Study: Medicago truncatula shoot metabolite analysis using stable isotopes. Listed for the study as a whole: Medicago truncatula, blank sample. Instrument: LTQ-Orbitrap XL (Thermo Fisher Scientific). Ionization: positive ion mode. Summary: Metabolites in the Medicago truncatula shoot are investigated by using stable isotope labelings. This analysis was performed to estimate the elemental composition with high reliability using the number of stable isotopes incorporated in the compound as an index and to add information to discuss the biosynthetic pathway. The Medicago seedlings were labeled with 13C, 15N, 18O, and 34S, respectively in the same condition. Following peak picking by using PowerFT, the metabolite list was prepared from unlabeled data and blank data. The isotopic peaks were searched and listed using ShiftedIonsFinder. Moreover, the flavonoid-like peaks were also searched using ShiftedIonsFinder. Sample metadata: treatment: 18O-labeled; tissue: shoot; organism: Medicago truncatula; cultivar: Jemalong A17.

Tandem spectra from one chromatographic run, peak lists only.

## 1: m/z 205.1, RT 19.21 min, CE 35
-----
133.1=2%
188.0=100%
-----

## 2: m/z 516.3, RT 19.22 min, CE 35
-----
213.2=30%
383.2=33%
384.2=100%
423.0=15%
440.5=8%
453.2=7%
462.8=9%
471.3=13%
472.3=17%
478.9=8%
480.6=10%
483.2=7%
484.2=34%
496.3=10%
497.3=15%
498.3=34%
499.5=12%
506.4=10%
-----

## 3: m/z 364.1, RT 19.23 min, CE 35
-----
123.0=17%
135.1=4%
147.0=6%
189.1=6%
207.0=16%
246.9=3%
248.1=3%
265.1=3%
266.2=5%
293.1=13%
311.0=100%
312.0=10%
328.4=14%
329.0=42%
330.1=3%
345.2=5%
346.2=5%
347.2=5%
-----

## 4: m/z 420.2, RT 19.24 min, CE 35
-----
273.2=100%
402.2=6%
-----

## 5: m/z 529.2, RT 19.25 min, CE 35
-----
313.2=2%
322.2=2%
354.1=20%
355.1=1%
387.0=1%
397.4=3%
465.2=4%
480.3=1%
497.1=100%
511.2=2%
-----

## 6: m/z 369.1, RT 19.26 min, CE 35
-----
243.2=1%
271.2=2%
283.1=5%
287.1=1%
307.2=2%
325.1=100%
351.2=2%
-----

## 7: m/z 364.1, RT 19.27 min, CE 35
-----
123.0=14%
135.1=5%
147.1=5%
161.2=3%
189.1=5%
207.1=13%
225.0=2%
246.9=2%
248.2=5%
266.1=4%
293.1=13%
311.1=100%
312.2=11%
328.1=4%
329.0=49%
330.0=5%
346.4=3%
347.2=2%
-----

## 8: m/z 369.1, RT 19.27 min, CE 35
-----
227.1=1%
243.2=2%
271.2=2%
283.1=5%
307.3=2%
325.1=100%
351.2=1%
-----

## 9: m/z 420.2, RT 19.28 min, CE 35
-----
273.2=100%
291.2=1%
402.2=6%
-----

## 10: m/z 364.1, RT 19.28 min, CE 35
-----
123.0=10%
124.0=6%
135.0=3%
190.1=4%
207.2=6%
208.2=10%
231.2=3%
248.2=4%
249.2=6%
266.1=4%
293.2=5%
294.1=11%
311.2=35%
312.2=100%
328.9=20%
330.0=45%
346.4=4%
347.2=10%
-----

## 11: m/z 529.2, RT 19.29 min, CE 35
-----
313.2=2%
322.3=2%
354.1=22%
355.1=1%
397.3=3%
465.2=6%
496.6=14%
497.2=100%
510.4=1%
511.3=3%
-----

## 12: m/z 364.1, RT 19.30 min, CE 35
-----
123.0=15%
135.1=4%
147.0=6%
161.0=4%
189.2=5%
207.0=12%
231.2=4%
247.1=3%
248.2=3%
249.2=2%
265.2=4%
266.2=4%
293.1=12%
311.1=100%
312.1=10%
328.2=5%
329.0=57%
330.0=6%
-----

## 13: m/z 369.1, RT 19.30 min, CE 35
-----
227.2=1%
243.2=2%
271.2=1%
283.1=5%
287.2=1%
307.2=3%
325.1=100%
-----

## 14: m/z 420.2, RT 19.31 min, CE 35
-----
273.2=100%
291.1=2%
402.1=7%
-----

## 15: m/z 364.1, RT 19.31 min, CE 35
-----
123.1=15%
124.1=9%
134.9=4%
147.0=4%
148.1=4%
190.1=5%
207.0=8%
208.2=14%
249.1=6%
265.6=3%
293.1=4%
294.1=15%
311.2=43%
312.1=100%
329.0=25%
330.1=55%
346.5=4%
347.3=6%
-----

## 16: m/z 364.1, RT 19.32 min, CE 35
-----
123.0=21%
135.1=5%
147.0=7%
207.1=12%
208.0=5%
209.1=6%
268.2=6%
283.0=5%
293.1=8%
295.2=11%
311.1=25%
312.2=28%
313.1=100%
330.0=19%
331.0=69%
347.3=6%
348.2=24%
349.1=5%
-----

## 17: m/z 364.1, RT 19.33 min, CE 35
-----
123.1=16%
135.0=4%
147.0=5%
161.1=3%
189.0=5%
207.1=15%
231.1=3%
248.0=3%
249.1=3%
265.1=4%
266.1=4%
293.0=12%
311.1=100%
312.2=7%
328.9=53%
330.1=5%
346.2=3%
347.1=4%
-----

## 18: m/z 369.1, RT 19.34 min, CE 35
-----
227.2=1%
243.2=1%
271.2=2%
283.1=6%
287.1=1%
307.2=3%
325.2=100%
351.3=2%
-----

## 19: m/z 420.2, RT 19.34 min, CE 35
-----
273.2=100%
291.1=4%
313.1=1%
376.1=2%
402.2=8%
-----

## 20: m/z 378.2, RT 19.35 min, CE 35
-----
130.1=2%
147.1=2%
179.1=1%
180.1=4%
181.1=42%
197.1=4%
199.0=100%
215.3=1%
216.0=6%
333.3=1%
342.3=1%
343.1=5%
359.5=1%
360.3=3%
-----

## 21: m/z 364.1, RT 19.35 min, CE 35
-----
123.1=13%
124.1=6%
190.0=5%
207.0=8%
208.1=12%
249.1=6%
266.2=4%
294.1=18%
310.5=8%
311.2=32%
312.0=100%
329.0=26%
330.0=47%
333.3=6%
335.1=5%
346.4=10%
347.3=15%
356.3=5%
-----

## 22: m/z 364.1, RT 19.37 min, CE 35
-----
123.0=14%
135.1=4%
147.1=6%
189.1=5%
207.1=13%
213.1=3%
248.1=3%
249.1=3%
266.1=3%
293.1=13%
311.0=100%
312.1=9%
328.9=58%
330.0=4%
334.2=3%
345.2=4%
346.3=5%
347.1=5%
-----

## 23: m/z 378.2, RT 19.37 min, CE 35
-----
130.0=2%
147.1=2%
179.2=2%
180.2=6%
181.2=38%
197.1=3%
199.1=100%
215.6=2%
216.2=6%
342.3=1%
343.1=4%
359.3=1%
360.3=3%
-----

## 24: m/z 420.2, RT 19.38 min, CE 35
-----
245.2=1%
273.2=100%
291.1=5%
322.2=1%
376.3=3%
402.2=10%
-----

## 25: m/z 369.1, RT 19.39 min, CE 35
-----
196.1=2%
224.1=2%
227.2=1%
243.3=1%
271.2=3%
283.1=5%
287.2=2%
307.2=3%
311.2=2%
322.4=1%
323.3=2%
325.2=100%
327.3=3%
337.1=3%
349.3=2%
350.3=2%
351.2=5%
359.9=2%
-----

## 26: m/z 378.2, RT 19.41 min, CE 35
-----
130.1=4%
147.1=2%
179.2=2%
180.1=4%
181.1=40%
197.2=3%
199.1=100%
213.2=1%
216.0=7%
343.0=5%
359.5=2%
360.3=3%
-----

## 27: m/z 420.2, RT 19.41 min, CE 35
-----
245.3=1%
273.2=100%
291.1=5%
313.2=1%
322.2=1%
376.1=3%
402.2=11%
-----

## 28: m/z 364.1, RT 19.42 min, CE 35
-----
122.9=11%
147.1=4%
189.1=5%
207.2=15%
213.1=7%
225.1=4%
249.2=4%
293.0=14%
298.9=4%
311.0=100%
328.4=8%
329.1=42%
344.3=4%
345.3=5%
346.2=14%
347.2=6%
354.3=4%
355.3=4%
-----

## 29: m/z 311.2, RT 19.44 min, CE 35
-----
114.0=17%
115.0=11%
128.9=1%
147.1=1%
157.1=3%
179.2=3%
181.1=19%
182.1=2%
251.2=14%
252.2=10%
253.3=1%
269.2=5%
277.1=1%
291.2=1%
292.4=2%
293.4=14%
294.2=100%
295.2=17%
-----

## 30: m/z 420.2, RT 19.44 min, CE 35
-----
273.2=100%
291.0=6%
376.2=2%
402.3=10%
-----

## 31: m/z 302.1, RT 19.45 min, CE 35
-----
97.1=3%
109.0=3%
122.1=3%
127.1=12%
140.1=100%
145.0=23%
162.9=46%
182.1=21%
206.1=13%
213.2=3%
236.1=2%
248.2=5%
256.3=2%
265.5=3%
266.1=12%
283.9=66%
285.2=3%
292.5=2%
-----

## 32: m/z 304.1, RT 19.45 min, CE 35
-----
109.0=3%
127.0=11%
136.2=3%
140.1=9%
142.0=100%
145.1=22%
162.9=41%
165.0=5%
183.1=6%
184.1=19%
208.2=14%
238.2=3%
250.2=5%
257.2=4%
268.0=14%
285.4=15%
286.1=55%
294.8=3%
-----

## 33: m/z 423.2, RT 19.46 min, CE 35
-----
273.2=11%
274.2=11%
275.2=84%
276.2=36%
293.3=100%
332.9=3%
360.4=4%
377.2=6%
378.2=4%
379.2=7%
391.3=5%
401.2=4%
403.5=4%
404.5=17%
405.3=40%
406.2=4%
413.5=3%
414.3=3%
-----

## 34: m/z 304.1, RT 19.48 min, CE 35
-----
97.0=3%
109.1=3%
127.1=12%
140.1=10%
141.2=4%
142.1=100%
145.0=27%
162.9=46%
164.2=3%
165.1=4%
183.2=3%
184.2=19%
208.2=13%
238.1=3%
250.1=7%
268.0=18%
286.0=72%
287.1=3%
-----

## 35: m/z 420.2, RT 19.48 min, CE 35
-----
273.2=100%
291.2=6%
322.2=1%
376.2=2%
402.1=12%
-----

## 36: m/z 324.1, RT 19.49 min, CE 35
-----
230.8=18%
231.7=100%
232.8=50%
251.8=18%
252.7=64%
253.8=51%
259.7=18%
260.9=21%
263.4=33%
278.1=16%
279.2=28%
303.2=22%
304.4=24%
305.4=55%
306.3=63%
307.0=35%
314.4=31%
315.4=22%
-----

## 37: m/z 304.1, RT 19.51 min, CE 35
-----
97.1=4%
109.0=4%
127.1=10%
140.1=9%
142.0=100%
145.1=25%
163.0=47%
165.1=4%
183.2=3%
184.1=20%
201.3=3%
208.1=11%
250.2=5%
268.1=14%
284.4=3%
285.3=11%
286.1=58%
294.9=4%
-----

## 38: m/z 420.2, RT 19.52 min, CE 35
-----
273.2=100%
291.1=6%
376.2=1%
402.2=11%
-----

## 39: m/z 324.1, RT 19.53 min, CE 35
-----
231.9=31%
232.9=36%
253.0=23%
253.8=18%
259.8=11%
260.8=41%
261.9=13%
263.5=19%
278.2=17%
279.1=26%
293.5=11%
303.4=16%
304.2=22%
305.2=38%
306.3=100%
307.3=31%
309.5=14%
314.7=27%
-----

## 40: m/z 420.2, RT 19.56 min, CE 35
-----
273.2=100%
276.3=1%
291.0=6%
339.3=1%
376.2=2%
387.3=2%
388.3=2%
402.2=12%
-----

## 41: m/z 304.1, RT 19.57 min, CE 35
-----
109.0=5%
127.0=10%
140.1=8%
142.1=100%
145.0=27%
163.0=50%
165.1=5%
183.4=10%
184.2=19%
201.1=5%
208.2=14%
241.2=8%
250.1=6%
268.1=12%
276.3=5%
286.0=80%
287.1=10%
295.2=5%
-----

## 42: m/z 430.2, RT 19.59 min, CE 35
-----
215.2=6%
216.9=3%
241.1=4%
251.0=53%
259.1=16%
276.8=10%
280.4=29%
281.1=69%
294.9=58%
369.1=6%
376.9=4%
385.2=7%
386.3=4%
395.2=5%
410.2=6%
411.6=12%
412.8=100%
420.5=3%
-----

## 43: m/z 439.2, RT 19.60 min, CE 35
-----
153.2=12%
249.0=11%
277.2=10%
293.2=63%
301.2=6%
307.1=10%
319.1=21%
343.1=9%
377.2=5%
385.2=12%
393.0=5%
401.2=5%
403.1=9%
407.3=6%
419.2=10%
421.1=100%
422.3=9%
423.3=6%
-----

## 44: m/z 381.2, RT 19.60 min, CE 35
-----
231.0=6%
249.0=32%
308.4=7%
319.0=7%
321.2=10%
327.1=8%
333.2=6%
335.1=13%
345.2=28%
348.1=7%
349.2=39%
360.2=8%
361.2=14%
362.1=7%
363.0=100%
364.3=6%
365.2=7%
371.6=12%
-----

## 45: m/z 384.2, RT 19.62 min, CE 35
-----
249.0=15%
266.8=3%
316.9=10%
334.3=2%
335.0=9%
337.1=1%
339.1=3%
347.1=2%
349.0=1%
351.3=3%
362.3=1%
363.2=3%
364.3=3%
365.4=11%
366.3=27%
366.9=100%
368.1=1%
374.5=2%
-----

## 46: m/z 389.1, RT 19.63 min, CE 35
-----
227.2=6%
303.3=6%
327.3=2%
345.2=100%
357.3=6%
370.3=1%
371.3=4%
372.2=3%
-----

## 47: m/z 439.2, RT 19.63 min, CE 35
-----
153.0=5%
249.1=6%
277.2=9%
283.1=6%
293.3=51%
301.1=8%
319.0=66%
325.2=12%
343.1=18%
349.3=5%
367.3=7%
373.3=10%
385.1=31%
393.2=6%
401.0=7%
403.2=18%
419.3=5%
421.1=100%
-----

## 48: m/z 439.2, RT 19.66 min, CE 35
-----
153.1=5%
249.0=6%
277.1=9%
283.2=10%
293.2=15%
301.2=11%
319.1=72%
323.1=5%
325.2=10%
343.2=19%
355.2=5%
365.1=4%
367.1=11%
373.1=13%
385.2=34%
401.1=4%
403.2=18%
421.1=100%
-----

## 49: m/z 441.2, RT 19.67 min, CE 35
-----
279.2=8%
283.2=6%
285.1=6%
301.2=5%
303.2=8%
321.1=75%
325.2=10%
327.2=5%
345.2=18%
357.3=4%
367.1=7%
369.1=7%
375.3=14%
385.2=6%
387.1=30%
403.3=4%
405.1=18%
423.1=100%
-----

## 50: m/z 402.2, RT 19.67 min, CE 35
-----
145.0=6%
163.0=14%
216.9=4%
223.1=3%
240.4=4%
252.5=12%
253.1=30%
258.9=30%
277.0=7%
294.9=74%
297.1=3%
348.7=6%
357.3=6%
358.4=3%
367.2=4%
383.3=5%
384.7=42%
385.3=100%
-----

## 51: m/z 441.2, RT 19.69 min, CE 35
-----
279.0=7%
283.2=8%
285.2=7%
301.2=8%
303.1=6%
320.2=10%
321.1=81%
325.2=12%
345.1=26%
367.2=8%
375.2=14%
385.2=8%
387.1=36%
405.3=18%
421.2=5%
422.4=24%
423.1=100%
424.2=7%
-----

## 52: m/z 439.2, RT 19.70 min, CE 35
-----
249.0=4%
277.1=8%
283.2=9%
293.2=6%
301.2=11%
319.1=73%
323.2=5%
325.2=8%
343.2=22%
355.1=4%
365.1=4%
367.2=9%
373.2=12%
383.3=3%
385.1=32%
401.1=3%
403.1=21%
421.1=100%
-----

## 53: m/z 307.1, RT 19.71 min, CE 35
-----
175.2=3%
203.2=2%
245.3=3%
261.1=21%
271.2=1%
289.1=100%
-----

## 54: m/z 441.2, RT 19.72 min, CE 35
-----
279.2=6%
283.2=7%
285.2=5%
301.2=6%
303.3=7%
321.0=74%
325.2=9%
327.2=5%
345.1=25%
357.3=6%
367.2=6%
369.2=6%
375.1=16%
385.2=6%
387.1=30%
403.2=5%
405.1=17%
423.1=100%
-----

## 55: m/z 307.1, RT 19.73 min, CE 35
-----
175.2=3%
203.2=2%
245.2=3%
261.1=24%
271.2=1%
289.1=100%
-----

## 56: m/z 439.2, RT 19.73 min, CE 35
-----
145.0=4%
277.2=9%
281.2=4%
283.2=9%
301.1=11%
307.1=5%
319.1=71%
323.2=5%
325.2=9%
343.2=25%
355.2=5%
367.2=11%
373.1=13%
385.2=35%
395.1=14%
403.1=23%
419.1=6%
421.1=100%
-----

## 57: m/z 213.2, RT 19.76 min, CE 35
-----
83.0=2%
85.0=5%
107.2=4%
109.0=7%
112.8=1%
121.2=2%
123.2=3%
127.1=2%
133.1=4%
149.1=3%
153.1=88%
157.1=2%
169.1=100%
170.2=2%
173.1=4%
191.1=1%
193.1=5%
195.1=1%
-----

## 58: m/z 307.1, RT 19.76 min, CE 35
-----
175.2=3%
203.2=3%
245.3=3%
261.2=23%
271.2=1%
289.1=100%
-----

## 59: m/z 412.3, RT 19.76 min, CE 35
-----
153.2=4%
169.2=4%
193.0=3%
213.2=100%
233.1=39%
306.1=6%
307.1=7%
321.3=4%
331.1=5%
347.1=4%
348.6=3%
349.3=8%
367.3=5%
368.3=4%
392.4=4%
393.4=3%
394.3=5%
395.0=11%
-----

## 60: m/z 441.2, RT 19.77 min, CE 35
-----
193.2=8%
213.1=27%
233.2=11%
279.2=7%
303.2=9%
320.4=7%
321.2=68%
325.3=12%
345.3=19%
367.1=8%
369.2=6%
375.2=14%
385.2=7%
387.3=33%
397.3=13%
405.2=19%
422.5=12%
423.1=100%
-----

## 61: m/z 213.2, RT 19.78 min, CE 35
-----
83.0=3%
85.1=5%
107.1=4%
109.1=7%
121.1=3%
123.2=3%
127.2=2%
133.2=4%
149.2=3%
152.2=3%
153.1=88%
154.1=11%
157.2=2%
166.9=3%
169.1=100%
170.2=17%
173.2=6%
193.2=5%
-----

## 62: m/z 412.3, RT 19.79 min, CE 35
-----
153.2=3%
169.2=4%
173.2=3%
211.2=3%
213.2=100%
233.1=34%
305.3=3%
306.2=9%
307.2=6%
308.2=3%
321.1=5%
331.2=4%
347.1=3%
349.2=11%
367.2=3%
392.3=4%
394.1=4%
395.0=11%
-----

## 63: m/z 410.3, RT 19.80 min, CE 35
-----
153.1=3%
173.2=4%
211.1=76%
213.2=49%
231.0=100%
248.0=5%
340.9=5%
345.2=6%
346.6=3%
347.3=10%
364.0=5%
365.1=12%
366.3=26%
390.2=6%
391.7=5%
392.3=9%
393.0=15%
401.3=3%
-----

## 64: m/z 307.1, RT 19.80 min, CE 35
-----
175.2=4%
203.2=2%
245.3=3%
261.1=23%
271.1=1%
289.1=100%
-----

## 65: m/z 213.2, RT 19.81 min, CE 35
-----
83.0=3%
85.1=5%
99.1=1%
107.1=4%
109.1=8%
121.1=3%
123.1=4%
127.1=3%
133.1=4%
149.2=4%
153.1=93%
154.2=11%
157.1=2%
166.9=2%
169.1=100%
170.1=15%
173.2=6%
193.1=6%
-----

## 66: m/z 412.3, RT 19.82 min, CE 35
-----
153.1=5%
185.1=6%
213.2=100%
232.7=10%
233.3=31%
264.5=4%
305.5=4%
306.2=15%
307.2=13%
321.3=10%
322.3=4%
331.3=7%
347.2=7%
349.2=31%
368.4=4%
392.3=4%
394.2=5%
395.0=11%
-----

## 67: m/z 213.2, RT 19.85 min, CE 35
-----
83.1=3%
85.1=6%
99.0=2%
107.1=4%
109.0=8%
121.1=2%
123.2=4%
127.2=3%
133.2=6%
149.2=3%
153.1=91%
154.2=11%
166.9=3%
168.3=5%
169.2=100%
170.2=15%
173.2=5%
193.2=8%
-----

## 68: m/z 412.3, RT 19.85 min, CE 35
-----
169.2=5%
185.1=7%
213.1=100%
231.2=4%
233.1=43%
264.5=8%
306.3=13%
307.3=12%
321.3=14%
330.5=5%
331.3=11%
347.2=9%
349.1=33%
368.2=5%
392.1=6%
394.4=9%
395.1=9%
402.2=7%
-----

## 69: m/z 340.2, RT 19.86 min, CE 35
-----
105.1=4%
127.0=3%
231.1=24%
248.9=20%
266.2=1%
287.0=18%
304.9=100%
-----

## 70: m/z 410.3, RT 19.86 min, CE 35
-----
211.2=49%
213.1=45%
230.5=10%
231.1=100%
247.9=9%
305.0=7%
306.1=12%
319.4=11%
329.2=23%
345.3=9%
347.2=19%
364.2=7%
365.2=7%
366.3=12%
390.2=6%
391.2=7%
392.2=16%
393.1=9%
-----

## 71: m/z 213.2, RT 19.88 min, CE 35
-----
83.0=2%
85.0=5%
107.1=4%
109.1=8%
123.2=3%
127.0=3%
133.0=5%
149.1=3%
153.0=85%
154.2=10%
167.0=6%
169.1=100%
170.1=14%
173.2=6%
179.0=4%
193.2=9%
194.1=3%
195.1=3%
-----

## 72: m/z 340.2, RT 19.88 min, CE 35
-----
105.1=4%
127.1=4%
213.0=1%
230.5=3%
231.1=20%
248.3=3%
249.0=16%
266.2=1%
287.1=19%
304.9=100%
-----

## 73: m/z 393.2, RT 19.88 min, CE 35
-----
139.2=17%
149.1=19%
185.0=93%
186.2=26%
211.1=46%
229.1=20%
230.6=44%
231.3=100%
247.2=19%
249.2=54%
346.9=82%
347.9=16%
349.3=15%
360.5=19%
361.3=56%
373.1=57%
374.3=15%
375.2=47%
-----

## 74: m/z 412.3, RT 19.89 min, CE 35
-----
205.2=26%
213.1=93%
215.4=21%
216.2=45%
233.3=28%
251.2=26%
264.5=24%
306.5=82%
307.3=73%
320.6=44%
321.3=87%
322.4=33%
330.1=34%
331.1=100%
349.3=37%
351.4=26%
394.4=40%
402.2=20%
-----
